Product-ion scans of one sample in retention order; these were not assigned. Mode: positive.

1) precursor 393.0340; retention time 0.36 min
mass	norm. int.
293.0191	0.039
275.0077	0.198
256.9966	0.042
193.0011	0.168
175.9931	0.028
174.9903	0.566
157.9846	0.040
156.9799	1.000
138.9684	0.093
110.9759	0.030

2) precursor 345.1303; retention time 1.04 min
mass	norm. int.
345.1306	0.440
328.1218	0.143
327.1193	1.000
302.1253	0.191
284.1133	0.701
259.1191	0.282
257.1028	0.146
194.0675	0.149
151.0609	0.199
132.0433	0.432

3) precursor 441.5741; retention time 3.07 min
mass	norm. int.
425.2434	0.131
294.2173	0.137
277.1903	0.151
276.2061	0.140
223.1440	0.050
220.1311	0.060
207.1195	0.127
206.1164	1.000
205.1321	0.186
107.0478	0.048

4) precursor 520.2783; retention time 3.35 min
mass	norm. int.
520.2787	0.444
426.2483	0.113
425.2436	0.392
220.1315	0.241
211.1437	0.221
207.1199	0.130
206.1170	1.000
151.0368	0.120
149.0555	0.094
120.0782	0.127

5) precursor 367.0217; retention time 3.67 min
mass	norm. int.
367.0216	0.216
364.9998	0.033
289.0695	0.036
288.0697	0.180
287.0639	1.000
167.0070	0.045
143.0843	0.038
125.9348	0.047

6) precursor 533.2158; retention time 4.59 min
mass	norm. int.
533.2124	0.163
447.2408	0.074
429.2291	0.074
417.2365	0.193
416.3246	0.097
415.3228	0.242
413.2668	0.193
397.3117	0.068
142.9375	1.000
126.0202	0.076

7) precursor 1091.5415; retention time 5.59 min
mass	norm. int.
1091.5411	1.000
963.4623	0.017
508.1347	0.015
507.1317	0.120
424.3584	0.014
423.3603	0.038
405.3514	0.015
145.0479	0.054
129.0540	0.020
127.0367	0.031

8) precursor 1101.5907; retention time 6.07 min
mass	norm. int.
599.3963	0.077
581.3835	0.054
424.3650	0.321
423.3617	1.000
405.3507	0.203
365.3188	0.056
217.1932	0.119
203.1804	0.075
201.1619	0.058
103.0381	0.050

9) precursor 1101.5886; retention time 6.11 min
mass	norm. int.
599.3892	0.116
581.3798	0.087
424.3623	0.325
423.3615	1.000
405.3514	0.169
365.3185	0.059
231.2122	0.065
217.1968	0.105
189.1631	0.065
141.0164	0.083

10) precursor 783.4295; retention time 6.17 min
mass	norm. int.
783.4283	1.000
608.4067	0.138
607.3981	0.281
599.3864	0.055

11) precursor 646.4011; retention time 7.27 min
mass	norm. int.
646.3988	0.045
471.3696	0.076
470.3682	0.399
469.3649	1.000
199.0224	0.073
128.9525	0.060

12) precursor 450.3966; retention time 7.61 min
mass	norm. int.
390.3476	0.055
389.3435	0.099
138.0606	0.110
137.0588	1.000

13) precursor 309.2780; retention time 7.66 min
mass	norm. int.
309.2791	1.000
281.2452	0.071
265.2154	0.035
121.0143	0.034
81.0682	0.046

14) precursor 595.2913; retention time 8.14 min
mass	norm. int.
595.2911	1.000
593.2762	0.876
592.4645	0.249
536.2766	0.098
535.2715	0.191
534.2603	0.078
533.2539	0.191
506.2295	0.041
462.2383	0.057
184.8899	0.037

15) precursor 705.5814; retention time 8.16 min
mass	norm. int.
567.5583	0.051
566.5485	0.111
565.5455	0.074
564.5344	0.132
340.3233	0.023
185.0736	0.056
184.0726	1.000

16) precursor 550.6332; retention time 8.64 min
mass	norm. int.
550.6287	1.000
548.6160	0.053
346.7906	0.027
184.8875	0.042
140.0655	0.031

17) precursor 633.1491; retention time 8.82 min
mass	norm. int.
633.1501	1.000
631.4561	0.032
630.5955	0.019
407.2140	0.017
357.0631	0.049
355.0641	0.023
330.2433	0.018
329.2376	0.062
226.9533	0.018
223.0627	0.027

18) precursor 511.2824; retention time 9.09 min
mass	norm. int.
284.2666	0.030
283.2631	0.150
256.2615	0.084
228.2321	0.038
184.8889	0.043
144.9334	0.031
142.9368	1.000
135.1121	0.024

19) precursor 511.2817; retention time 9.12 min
mass	norm. int.
509.2504	0.020
508.5875	0.029
311.2968	0.042
283.2621	0.123
256.2603	0.095
184.8893	0.057
179.1036	0.021
144.9332	0.041
142.9375	1.000
88.0734	0.020

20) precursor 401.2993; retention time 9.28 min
mass	norm. int.
401.3004	1.000
311.2931	0.067
283.2653	0.070
184.8883	0.120

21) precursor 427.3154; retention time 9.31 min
mass	norm. int.
427.3163	1.000
226.9539	0.053
184.8873	0.259
181.0874	0.082
158.9642	0.143
90.9765	0.203

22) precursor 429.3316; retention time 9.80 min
mass	norm. int.
429.3316	1.000
427.3045	0.040
311.2974	0.050
226.9498	0.033
184.8887	0.033
158.9621	0.112
90.9761	0.096

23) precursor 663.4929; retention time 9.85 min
mass	norm. int.
663.4926	1.000
645.4800	0.044
577.4634	0.070
576.4601	0.108
457.3288	0.023
422.2723	0.039
421.2682	0.110
311.2961	0.027
226.9514	0.031
128.0292	0.032

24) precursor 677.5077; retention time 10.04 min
mass	norm. int.
677.5094	1.000
591.4773	0.066
590.4756	0.101
539.5259	0.036
538.5222	0.085
443.3493	0.058
435.2853	0.095
348.2525	0.042
216.9200	0.080
200.9511	0.170

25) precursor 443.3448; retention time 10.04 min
mass	norm. int.
443.3441	1.000
184.8882	0.065
181.0783	0.048
137.0569	0.058
90.9747	0.074
80.9503	0.060

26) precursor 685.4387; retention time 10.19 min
mass	norm. int.
685.4376	1.000
683.4325	0.094
243.9469	0.051
237.1062	0.061
226.9515	0.338
218.9187	0.114
217.9251	0.052
216.9204	0.375
205.0437	0.051
158.9629	0.158

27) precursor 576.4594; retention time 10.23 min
mass	norm. int.
576.4611	1.000
573.4302	0.049
517.3889	0.033
371.1740	0.040
348.2567	0.041
334.2317	0.072
226.9502	0.063
216.9215	0.093
195.0991	0.040
158.9618	0.052

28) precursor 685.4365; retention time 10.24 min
mass	norm. int.
685.4361	1.000
683.4331	0.061
617.4565	0.070
311.0071	0.048
226.9489	0.292
218.9206	0.069
217.9270	0.049
216.9212	0.436
158.9631	0.124
90.9738	0.071

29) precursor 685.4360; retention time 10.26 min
mass	norm. int.
685.4353	1.000
683.4189	0.090
663.1184	0.061
618.5777	0.086
362.9288	0.062
226.9500	0.303
218.9187	0.099
216.9223	0.298
158.9644	0.100
90.9757	0.153

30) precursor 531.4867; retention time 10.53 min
mass	norm. int.
531.4858	1.000
529.4577	0.037
529.4072	0.032
529.3632	0.034
226.9497	0.120
216.9207	0.019
200.9508	0.067
158.9634	0.169
147.0043	0.018
90.9755	0.104

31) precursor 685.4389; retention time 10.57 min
mass	norm. int.
685.4355	1.000
683.4489	0.046
682.4451	0.040
323.1533	0.040
264.9320	0.037
226.9506	0.331
218.9180	0.114
216.9210	0.326
158.9634	0.071
123.0409	0.041

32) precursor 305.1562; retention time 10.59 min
mass	norm. int.
305.1580	1.000
303.1483	0.112
219.1351	0.055
213.2471	0.068
91.0548	0.099

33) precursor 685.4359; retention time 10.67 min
mass	norm. int.
685.4372	1.000
683.6234	0.036
683.4356	0.068
352.8958	0.041
243.9443	0.060
237.1052	0.040
226.9499	0.260
218.9223	0.054
216.9207	0.215
158.9632	0.152

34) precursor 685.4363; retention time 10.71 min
mass	norm. int.
685.4356	1.000
683.4435	0.038
683.3049	0.035
284.9117	0.031
237.1089	0.041
226.9501	0.221
218.9200	0.063
216.9219	0.199
158.9627	0.141
80.9471	0.028

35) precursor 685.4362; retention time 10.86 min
mass	norm. int.
685.4366	1.000
683.5356	0.006
226.9497	0.029
218.9188	0.009
216.9224	0.021
158.9633	0.010

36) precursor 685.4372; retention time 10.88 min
mass	norm. int.
685.4368	1.000

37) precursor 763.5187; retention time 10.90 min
mass	norm. int.
420.8838	0.038
362.9253	0.031
352.8953	0.034
226.9502	0.211
218.9186	0.026
216.9234	0.103
158.9646	0.051
102.0744	0.041
101.0700	1.000
98.0718	0.024

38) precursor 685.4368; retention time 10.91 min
mass	norm. int.
685.4367	1.000

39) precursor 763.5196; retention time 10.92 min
mass	norm. int.
420.8803	0.024
354.8994	0.028
352.8955	0.070
226.9511	0.279
218.9182	0.039
216.9226	0.128
158.9628	0.043
102.0730	0.077
101.0703	1.000

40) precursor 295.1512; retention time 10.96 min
mass	norm. int.
237.1079	0.122
235.1320	0.060
235.0941	0.070
226.9447	0.083
195.0945	0.053
179.0662	0.201
158.9621	0.213
90.9758	1.000

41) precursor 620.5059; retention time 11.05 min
mass	norm. int.
620.5057	1.000
604.4745	0.200
558.0186	0.191
540.0051	0.591
475.9957	0.111
455.9878	0.115
226.9488	0.254
216.9201	0.313
202.1224	0.182
158.9626	0.152

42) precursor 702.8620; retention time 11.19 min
mass	norm. int.
699.6212	0.030
430.9166	0.041
362.9256	0.130
294.9349	0.026
227.9536	0.026
226.9508	1.000
158.9635	0.270
123.0419	0.031
90.9755	0.039
80.9476	0.025

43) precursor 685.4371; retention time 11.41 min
mass	norm. int.
685.4355	1.000
683.6293	0.015
683.4382	0.016
559.5148	0.018
362.9255	0.013
226.9513	0.060
218.9194	0.018
216.9232	0.051
90.9776	0.015
80.9467	0.013

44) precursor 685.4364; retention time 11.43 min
mass	norm. int.
685.4385	1.000
683.6248	0.035
683.5578	0.016
683.4372	0.026
226.9525	0.065
218.9148	0.012
216.9236	0.039
200.9537	0.021
158.9639	0.040
90.9752	0.012

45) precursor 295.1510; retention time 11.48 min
mass	norm. int.
295.1476	0.079
237.1072	0.204
235.1278	0.048
235.0971	0.098
226.9504	0.082
195.0984	0.057
179.0672	0.200
158.9626	0.327
123.0413	0.119
90.9754	1.000

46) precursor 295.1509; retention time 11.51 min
mass	norm. int.
295.1505	0.046
237.1072	0.115
235.0939	0.083
226.9502	0.075
221.1109	0.046
186.2241	0.042
179.0661	0.072
158.9628	0.311
137.0530	0.054
90.9757	1.000

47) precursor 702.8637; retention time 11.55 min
mass	norm. int.
700.6235	0.028
430.9129	0.075
362.9245	0.146
294.9376	0.040
228.9529	0.030
227.9538	0.045
226.9500	1.000
200.9496	0.032
158.9627	0.271
90.9750	0.046

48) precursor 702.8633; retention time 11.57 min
mass	norm. int.
430.9179	0.047
363.9265	0.028
362.9271	0.150
294.9400	0.058
227.9549	0.040
226.9501	1.000
216.9219	0.026
200.9518	0.029
158.9637	0.213
90.9753	0.054

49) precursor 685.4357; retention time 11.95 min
mass	norm. int.
685.4346	1.000
683.6336	0.026
351.1806	0.020
343.2298	0.026
243.9435	0.019
226.9498	0.069
218.9207	0.025
216.9193	0.032
158.9630	0.028
90.9757	0.031

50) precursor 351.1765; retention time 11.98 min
mass	norm. int.
351.1800	0.191
349.1816	1.000
293.1340	0.152
235.1276	0.064
235.0935	0.158
233.1143	0.066
158.9627	0.064
148.9839	0.075
90.9748	0.100
80.9471	0.109

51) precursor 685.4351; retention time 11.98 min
mass	norm. int.
685.4346	1.000
683.6193	0.021
683.5290	0.018
683.3602	0.019
226.9483	0.080
218.9151	0.020
216.9216	0.076
158.9628	0.068
137.0582	0.025
90.9777	0.025

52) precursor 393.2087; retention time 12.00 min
mass	norm. int.
393.2070	1.000
391.2388	0.057
391.1935	0.171
265.1109	0.052
226.9551	0.073
193.0793	0.053
90.9732	0.115

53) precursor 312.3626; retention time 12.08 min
mass	norm. int.
312.3614	1.000
226.9487	0.054
107.9655	0.141
90.9762	0.093

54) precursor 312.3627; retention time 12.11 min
mass	norm. int.
312.3621	1.000
107.9661	0.160
90.9759	0.135

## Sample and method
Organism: Mus musculus
Acquired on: maXis
Material: feces
Time: day 15
Health: healthy
Treatment: Salmonella infection
Sex: male
Method: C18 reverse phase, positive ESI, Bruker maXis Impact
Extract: 50% methanol
Title: SEED - Mouse Fecal Samples
